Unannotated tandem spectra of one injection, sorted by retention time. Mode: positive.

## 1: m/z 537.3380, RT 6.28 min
105.073=58
133.077=58
155.063=54
190.122=56
197.119=64
206.136=82
227.065=46
227.173=56
275.195=55
285.131=77
287.137=51
295.058=45
333.194=44
335.187=47
337.834=63
341.281=53
365.140=59
391.271=55
411.080=54
433.169=44
443.125=62
451.205=49
476.264=65
521.325=53
523.285=46
534.307=49
535.322=58
537.343=100

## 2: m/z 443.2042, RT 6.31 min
142.940=7
146.121=9
223.133=5
242.081=6
259.067=7
260.173=5
272.146=8
277.179=7
281.129=6
291.208=6
293.328=5
317.735=5
335.359=7
359.250=5
363.245=7
377.282=7
383.149=6
386.953=6
405.186=6
410.193=7
411.819=6
415.259=7
425.262=6
430.205=7
440.206=6
441.171=5
441.313=8
443.202=100

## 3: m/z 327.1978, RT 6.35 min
94.072=18
95.084=19
135.119=17
154.012=25
166.164=22
189.237=12
195.045=14
229.037=8
239.154=4
264.208=16
264.965=17
267.169=18
277.295=23
281.293=16
283.081=8
285.275=21
286.093=16
289.147=16
293.246=13
293.294=12
297.144=12
309.279=22
310.307=19
312.317=30
325.286=8
325.325=16
327.199=100

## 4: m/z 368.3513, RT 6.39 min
117.069=18
120.084=14
125.099=10
128.914=10
151.116=11
195.029=10
215.956=15
217.101=10
248.134=12
268.257=11
279.201=12
285.161=11
301.955=9
303.136=12
308.345=11
309.282=8
324.246=12
327.198=59
329.217=14
333.324=11
335.282=9
345.212=17
347.218=11
350.336=10
350.407=13
351.317=12
366.123=11
368.355=100

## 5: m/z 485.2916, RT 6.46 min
144.937=5
146.974=4
213.166=4
227.107=5
239.147=4
251.130=5
309.181=4
313.228=4
315.692=4
322.120=5
355.721=4
377.332=5
407.332=40
408.338=23
411.221=4
420.465=5
422.255=4
424.170=4
425.290=4
452.838=5
467.841=5
474.286=7
474.784=5
478.274=4
482.285=10
482.804=7
483.315=9
485.290=100

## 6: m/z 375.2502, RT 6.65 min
106.089=3
130.019=4
135.012=4
189.132=3
269.150=4
269.307=4
272.767=3
281.248=4
283.272=4
297.223=5
299.257=4
309.742=3
309.793=3
309.842=3
310.130=4
311.298=4
312.296=3
314.318=3
315.218=3
330.001=4
332.195=5
354.772=4
372.174=3
372.345=3
373.269=4
373.346=21
373.711=3
375.250=100

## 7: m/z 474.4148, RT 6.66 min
141.101=18
145.100=11
159.073=13
200.123=11
205.125=8
207.137=7
211.062=14
241.143=11
256.116=15
267.215=8
279.157=13
311.292=23
313.313=14
342.167=14
351.249=12
357.284=11
383.324=9
391.220=9
406.071=8
413.202=12
427.670=11
428.333=13
429.227=14
458.377=9
464.293=9
472.151=10
472.242=24
474.422=100

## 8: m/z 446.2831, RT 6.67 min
138.103=11
140.084=9
196.095=10
197.136=8
199.122=12
267.172=11
269.196=8
276.163=8
287.150=10
305.225=9
309.282=9
310.283=20
310.312=26
311.299=11
351.712=10
374.269=8
401.261=8
407.183=9
415.712=11
425.199=10
435.288=11
435.794=12
436.331=10
443.342=10
443.391=18
443.791=8
444.322=12
446.284=100

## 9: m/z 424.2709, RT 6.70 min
95.086=14
165.129=8
307.933=9
324.324=19
326.863=8
329.173=10
337.110=9
340.212=9
364.178=10
376.285=11
380.256=9
381.060=11
384.217=5
385.175=16
386.178=9
387.176=7
388.285=10
404.281=7
404.317=8
413.302=13
413.783=11
417.772=6
421.286=13
422.259=10
422.308=16
422.351=8
424.271=100

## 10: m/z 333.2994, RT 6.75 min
133.093=56
145.017=73
151.094=52
240.266=44
241.146=65
243.066=35
274.136=100
293.996=8
295.226=51
311.193=67
311.776=83
315.056=70
323.275=16
331.103=56
331.217=60
331.304=68

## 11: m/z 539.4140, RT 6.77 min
133.088=76
149.134=28
166.064=26
174.035=24
176.021=24
177.111=35
181.059=26
189.045=28
221.136=100
222.135=44
233.188=24
258.248=26
283.179=32
284.269=28
293.219=27
301.264=28
307.224=36
308.163=26
353.211=42
360.111=27
371.230=35
379.180=32
425.278=28
489.475=25
521.461=26
525.337=24
536.351=27
539.417=51

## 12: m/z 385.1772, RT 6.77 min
95.082=14
102.090=14
171.011=10
181.089=11
183.146=15
186.036=11
207.140=9
217.195=12
269.190=9
269.239=12
282.747=15
286.150=12
298.284=11
311.098=13
314.092=11
314.184=11
325.103=14
339.181=13
342.215=20
342.297=11
343.199=10
343.258=12
355.229=12
361.858=13
370.330=9
383.366=15
383.399=15
385.176=100

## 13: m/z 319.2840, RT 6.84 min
133.089=63
151.102=100
152.094=52
158.116=10
165.024=41
208.243=5
227.002=35
260.132=35
270.144=60
281.053=28
319.280=46

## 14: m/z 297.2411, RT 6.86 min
87.077=10
117.087=12
123.117=10
155.142=10
183.089=15
184.903=12
189.168=10
199.164=9
210.112=7
225.825=6
237.152=6
254.272=11
257.155=6
258.238=7
263.235=5
281.263=9
283.255=8
295.229=11
297.242=100

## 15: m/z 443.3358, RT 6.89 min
109.099=8
133.086=6
134.996=6
143.070=6
185.131=8
188.108=6
196.240=6
199.125=6
207.183=6
240.177=7
252.169=6
281.249=7
289.218=5
306.900=9
311.115=6
321.207=6
325.225=6
338.200=7
357.243=6
363.202=7
372.159=8
379.427=6
387.168=6
409.263=8
415.173=6
420.996=7
441.266=10
443.334=100

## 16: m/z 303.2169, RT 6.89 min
128.098=3
136.071=30
145.085=100
145.115=22
156.972=26
159.139=33
174.056=42
175.032=29
201.152=24
205.106=8
205.191=19
218.049=36
260.964=25
271.123=39
276.166=27
283.155=19
284.272=24
285.275=14
301.319=22

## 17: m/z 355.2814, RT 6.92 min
129.072=11
195.071=11
265.273=10
269.007=12
281.249=9
288.981=9
294.235=12
309.671=13
313.285=9
314.261=10
317.008=7
328.188=12
331.300=23
332.838=4
333.008=5
333.092=4
333.306=13
340.377=9
351.156=5
352.135=5
353.083=7
353.171=10
353.230=17
353.272=14
353.352=23
355.283=100

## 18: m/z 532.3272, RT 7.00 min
133.089=6
152.074=6
213.169=5
236.114=5
283.272=8
287.110=6
287.299=5
310.291=5
310.733=5
311.294=32
312.303=4
313.267=5
351.768=5
354.180=6
408.349=6
425.303=5
439.125=6
444.228=8
448.325=6
468.259=6
493.043=5
494.812=7
497.357=5
511.363=5
527.153=5
530.164=6
530.654=5
532.327=100

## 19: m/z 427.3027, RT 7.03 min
91.053=27
132.101=23
133.082=23
144.086=25
146.993=31
167.099=19
191.075=29
205.168=27
215.760=21
227.065=30
239.863=27
293.215=29
310.270=29
311.298=96
323.222=29
324.322=19
329.170=22
347.363=33
372.773=17
387.180=26
387.270=30
387.760=27
405.743=22
424.302=19
425.215=26
425.287=27
425.353=25
427.304=100

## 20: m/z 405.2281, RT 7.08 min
93.914=7
119.068=6
157.062=6
162.851=7
221.164=5
280.070=8
284.272=5
295.763=6
307.155=4
313.270=4
315.272=5
325.272=100
326.273=24
326.328=3
326.400=5
327.278=7
333.303=3
361.324=6
378.021=6
378.333=10
382.219=8
385.170=5
387.224=5
387.314=4
388.309=5
403.279=5
403.377=6
405.231=15

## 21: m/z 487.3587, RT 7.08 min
119.083=11
121.866=10
145.046=9
165.162=9
191.169=9
196.129=8
196.807=8
198.769=8
232.068=8
244.832=8
261.015=10
265.157=10
304.128=8
309.150=9
315.187=10
320.334=9
320.986=10
374.150=10
383.738=10
411.266=9
419.100=9
424.179=10
427.208=9
428.214=9
443.226=9
484.304=9
485.082=11
487.359=100

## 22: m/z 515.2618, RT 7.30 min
107.007=4
132.110=4
146.097=4
155.103=4
214.182=3
257.098=3
314.092=3
317.214=3
318.168=4
330.356=3
347.252=5
409.887=3
411.222=3
411.306=4
413.310=3
435.357=4
454.330=3
460.287=3
467.291=3
482.317=3
482.817=5
494.158=4
512.332=4
512.818=4
513.240=3
513.282=4
513.359=4
515.261=100

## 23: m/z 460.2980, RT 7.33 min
111.114=9
132.103=14
153.134=9
191.053=12
221.137=8
228.922=8
310.866=9
324.321=20
325.943=9
338.346=9
339.325=52
339.376=17
340.329=41
341.332=10
380.234=11
398.445=9
414.318=10
416.769=9
419.204=10
441.317=10
449.296=10
449.807=11
457.811=9
457.883=9
458.355=15
458.421=94
458.491=10
460.295=100

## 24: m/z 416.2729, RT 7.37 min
213.158=15
236.190=20
242.087=16
281.246=19
295.195=21
296.191=16
301.219=13
310.768=13
311.200=21
311.290=19
312.296=15
313.215=17
313.296=14
325.318=18
333.176=15
339.280=18
353.269=33
354.278=16
369.388=21
379.322=13
389.246=21
393.258=13
406.244=26
413.325=34
414.330=16
414.387=24
414.422=15
416.274=100

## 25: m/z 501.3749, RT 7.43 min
100.993=8
106.104=8
123.121=9
138.979=8
147.102=8
157.017=13
169.086=11
177.113=10
211.057=8
215.129=9
239.154=9
265.173=11
270.959=8
284.258=8
305.107=11
307.259=10
310.302=10
367.170=9
373.231=10
383.313=9
433.327=9
440.290=10
460.805=10
481.333=8
493.800=9
499.298=11
499.378=11
501.376=100

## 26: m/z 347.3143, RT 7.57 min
100.941=7
113.137=46
127.094=7
127.148=39
133.085=100
141.167=52
151.098=80
153.079=13
205.020=40
291.171=68
304.291=33
305.132=31
310.701=40
317.959=51
318.147=65
328.293=56
345.137=33
347.309=62

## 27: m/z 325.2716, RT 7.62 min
107.088=12
112.121=7
135.114=11
162.014=12
166.000=7
181.153=11
192.009=7
193.126=1
210.230=10
233.738=11
249.924=13
261.182=5
270.268=9
281.296=9
285.279=8
311.287=12
322.782=3
325.271=100

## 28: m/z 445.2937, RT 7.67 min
225.132=16
263.871=19
297.171=17
312.303=17
314.311=18
317.086=16
329.683=21
335.767=22
341.310=22
344.144=12
356.874=21
359.175=14
362.335=13
369.323=16
375.117=16
377.209=13
391.358=15
407.340=14
429.289=22
442.815=16
443.274=20
443.321=19
443.364=18
445.299=100

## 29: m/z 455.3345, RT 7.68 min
89.008=7
155.966=7
176.137=9
191.797=8
214.829=8
273.066=6
276.792=6
318.030=8
339.332=6
349.168=7
353.846=7
371.238=6
377.154=6
407.255=6
409.302=9
413.168=6
414.302=8
416.196=6
417.305=7
423.269=10
423.777=9
435.319=10
437.342=7
452.283=6
452.474=8
453.334=9
453.800=7
455.333=100

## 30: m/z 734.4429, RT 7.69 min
276.166=14
311.289=20
546.313=13
624.046=13
632.377=16
633.623=15
649.582=21
694.437=18
706.012=13
708.404=15
710.415=19
711.915=13
712.798=15
712.888=13
713.429=15
715.078=17
719.838=15
720.505=14
723.066=15
730.755=25
731.450=24
732.101=13
732.439=57
732.478=23
732.742=13
732.797=30
734.445=100

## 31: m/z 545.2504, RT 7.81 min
133.089=9
150.923=8
163.143=6
177.110=7
201.090=7
210.109=8
216.111=7
221.946=7
271.103=7
317.214=9
331.695=9
370.016=8
390.315=7
405.365=11
407.300=7
421.241=8
427.711=9
429.306=8
430.069=8
469.343=7
476.034=8
508.339=7
512.327=7
519.387=6
521.493=8
543.387=64
543.654=8
545.251=100

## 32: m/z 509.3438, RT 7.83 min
108.095=6
133.082=4
151.072=4
175.111=4
185.087=4
209.043=5
211.189=5
227.131=4
243.811=4
268.162=4
275.264=5
280.769=4
281.246=4
283.173=4
288.200=4
299.302=4
333.125=5
359.001=4
427.339=15
428.338=7
453.292=4
453.352=8
493.416=7
494.419=8
506.550=4
507.267=4
507.324=10
509.345=100

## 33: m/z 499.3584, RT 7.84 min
115.061=15
121.100=13
151.079=18
167.833=11
194.113=14
227.119=13
242.846=13
289.015=17
309.230=13
313.274=18
320.861=12
355.285=20
373.334=14
405.374=17
411.225=16
455.297=13
457.343=14
458.812=12
458.952=16
464.370=18
478.212=13
496.287=18
496.376=15
497.197=16
497.290=18
497.332=16
497.507=17
499.359=100

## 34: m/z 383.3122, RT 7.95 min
101.043=2
128.077=4
217.888=4
268.309=4
268.965=2
275.740=4
292.174=3
306.127=3
337.345=3
338.339=5
345.208=3
365.319=4
369.898=5
379.834=3
381.298=14
381.379=4
381.687=1
383.313=100

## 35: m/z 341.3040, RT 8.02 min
123.117=3
137.996=9
149.095=10
163.085=6
171.139=9
192.078=12
207.843=11
235.282=1
265.267=9
270.976=9
285.270=13
303.070=3
339.178=10
339.282=10
339.332=7
339.369=8
341.303=100

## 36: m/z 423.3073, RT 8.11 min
119.083=4
169.101=4
231.801=3
244.851=3
246.248=3
283.842=3
299.206=2
309.325=3
310.909=5
358.150=3
367.299=3
370.276=3
383.208=5
383.867=3
385.224=3
407.356=2
417.013=2
419.283=2
419.830=3
420.446=3
421.229=3
421.258=4
421.300=4
421.340=3
421.699=2
421.765=3
423.308=100

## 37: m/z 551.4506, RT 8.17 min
133.092=29
141.160=33
148.122=31
149.056=29
162.973=28
175.103=30
177.109=58
211.138=34
237.137=28
241.196=34
249.154=37
283.177=29
297.196=30
327.203=89
358.346=30
373.977=29
383.333=28
447.657=28
481.487=35
498.748=28
516.290=32
517.349=28
517.838=44
548.218=34
548.850=31
549.379=42
549.608=34
551.456=100

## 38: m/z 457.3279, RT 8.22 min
111.965=10
117.083=8
123.944=4
137.134=9
288.143=11
288.917=9
289.093=8
289.760=8
345.075=7
355.916=10
367.330=8
375.371=6
392.083=4
397.095=6
397.333=16
400.338=8
400.923=4
401.031=8
403.801=10
437.342=7
438.329=7
439.309=10
454.245=8
454.661=9
455.196=9
455.238=7
455.330=6
457.328=100

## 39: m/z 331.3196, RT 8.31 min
107.069=40
113.129=50
125.128=15
127.152=100
135.105=30
141.167=43
142.172=34
155.177=36
166.983=24
197.234=50
213.216=42
247.016=35
255.260=32
261.939=32
286.184=19
289.139=57
290.211=47
329.087=40

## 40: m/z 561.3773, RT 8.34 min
135.033=18
150.012=16
207.023=18
228.131=20
229.881=18
233.005=14
239.234=20
314.996=18
316.003=14
320.216=18
354.202=16
376.255=14
395.178=14
421.519=29
463.350=19
486.332=19
491.339=18
500.112=19
503.329=17
513.287=19
538.656=15
538.998=25
539.677=20
558.361=29
558.399=32
559.283=17
559.388=43
561.371=100

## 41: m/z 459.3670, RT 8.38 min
111.041=59
113.130=43
117.068=40
117.087=36
122.103=39
127.153=28
128.147=33
150.977=36
153.085=47
187.099=100
188.103=33
197.228=85
203.181=37
245.141=31
255.273=32
256.266=34
313.314=93
395.309=30
415.239=38
421.393=36
426.387=36
435.198=37
435.941=38
441.368=28
456.327=80
457.304=45
457.340=58
457.391=31

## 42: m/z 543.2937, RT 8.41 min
75.017=5
105.999=6
134.999=4
142.937=9
195.124=5
199.097=4
244.135=3
271.973=4
313.289=4
331.245=5
349.065=7
384.850=5
396.319=4
430.230=5
439.334=5
441.790=4
458.936=3
462.674=4
463.406=3
464.410=4
465.405=3
507.801=4
511.323=4
528.594=4
540.293=4
540.376=4
541.403=4
543.293=100

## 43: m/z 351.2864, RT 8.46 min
97.046=11
101.039=14
160.130=15
187.056=11
231.110=9
241.258=4
247.210=8
269.699=7
272.954=12
295.284=11
304.905=9
310.098=11
331.307=7
336.164=4
340.961=7
347.704=4
349.185=18
349.261=8
349.289=9
349.354=6
351.287=100

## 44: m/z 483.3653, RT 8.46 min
111.116=18
112.959=19
122.108=15
209.011=17
230.137=14
231.059=14
239.142=15
314.999=19
349.302=15
354.176=15
363.320=12
371.226=12
381.328=18
403.409=16
420.249=14
439.304=13
441.346=14
449.773=13
463.307=15
464.391=15
467.370=29
467.433=14
481.257=37
481.303=24
481.345=56
481.569=15
481.765=20
483.365=100

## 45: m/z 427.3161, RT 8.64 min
138.005=11
149.127=14
165.992=16
179.002=15
181.976=9
187.143=14
189.168=16
196.974=11
198.990=18
212.197=12
223.100=14
226.954=12
256.782=14
292.293=14
303.028=15
313.281=13
316.998=15
324.314=9
398.742=16
407.143=10
411.229=9
424.384=10
425.224=15
425.250=13
425.344=14
425.351=12
425.767=15
427.317=100

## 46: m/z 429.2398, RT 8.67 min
157.102=38
181.000=35
181.116=27
204.195=46
226.952=48
252.074=46
272.248=38
285.978=37
294.952=38
317.058=40
317.246=33
324.328=26
346.874=37
359.126=30
364.737=18
388.265=43
394.363=31
411.362=35
422.492=19
425.820=29
426.284=35
426.436=23
427.209=35
427.255=66
427.313=100
429.246=79

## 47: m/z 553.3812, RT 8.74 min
135.006=11
140.167=13
145.105=11
191.152=15
206.079=15
238.926=13
246.926=11
247.013=11
311.298=11
315.006=13
327.389=11
354.821=12
359.043=13
371.157=10
420.899=11
462.866=15
478.121=13
486.947=11
550.423=12
550.477=10
550.568=10
550.623=42
550.909=12
551.299=10
551.356=58
551.444=12
551.830=27
553.381=100

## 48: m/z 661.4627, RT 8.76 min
135.006=7
140.068=7
175.137=7
187.042=6
187.075=8
221.092=7
271.982=6
279.157=8
281.079=7
330.967=7
331.289=7
359.224=5
371.236=7
518.684=5
525.418=7
567.872=6
626.415=6
627.397=7
627.601=6
630.731=7
640.424=6
658.366=7
658.713=5
659.112=7
659.255=6
659.442=11
659.506=31
661.467=100

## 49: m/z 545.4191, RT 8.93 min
163.176=9
171.063=8
270.976=12
287.195=7
293.132=7
296.335=10
298.342=7
314.812=6
329.253=6
333.161=5
345.001=5
347.178=7
360.020=7
363.897=8
364.778=5
389.231=5
406.952=7
407.951=7
408.940=6
410.858=5
476.973=7
488.283=5
502.389=5
502.987=7
504.787=6
543.272=8
543.386=21
545.417=100

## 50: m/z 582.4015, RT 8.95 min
135.003=15
175.957=8
179.176=6
199.170=9
226.999=6
228.119=7
255.228=7
270.978=7
289.049=8
297.158=7
309.328=10
314.999=6
362.926=7
369.335=6
447.910=7
513.399=7
516.918=6
551.825=8
566.510=7
578.458=6
579.290=8
579.409=9
579.496=11
579.547=8
580.427=15
580.504=7
580.710=9
582.402=100

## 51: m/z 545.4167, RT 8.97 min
135.003=11
150.982=8
227.952=6
270.981=22
279.194=6
283.195=6
317.891=6
319.145=6
338.914=6
353.267=6
361.218=8
364.805=9
373.165=9
391.917=6
411.891=6
431.324=7
439.355=7
450.364=7
474.936=6
477.355=11
477.925=8
510.832=7
525.154=6
542.380=7
543.273=6
543.317=8
543.380=11
545.418=100

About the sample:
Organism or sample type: Homo sapiens
Mass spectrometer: maXis
This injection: method: electrospray ionization (positive), C18 reverse phase, maXis Impact; extract: ethanol-water (1:1); clinical group: healthy; material: skin swab
Title: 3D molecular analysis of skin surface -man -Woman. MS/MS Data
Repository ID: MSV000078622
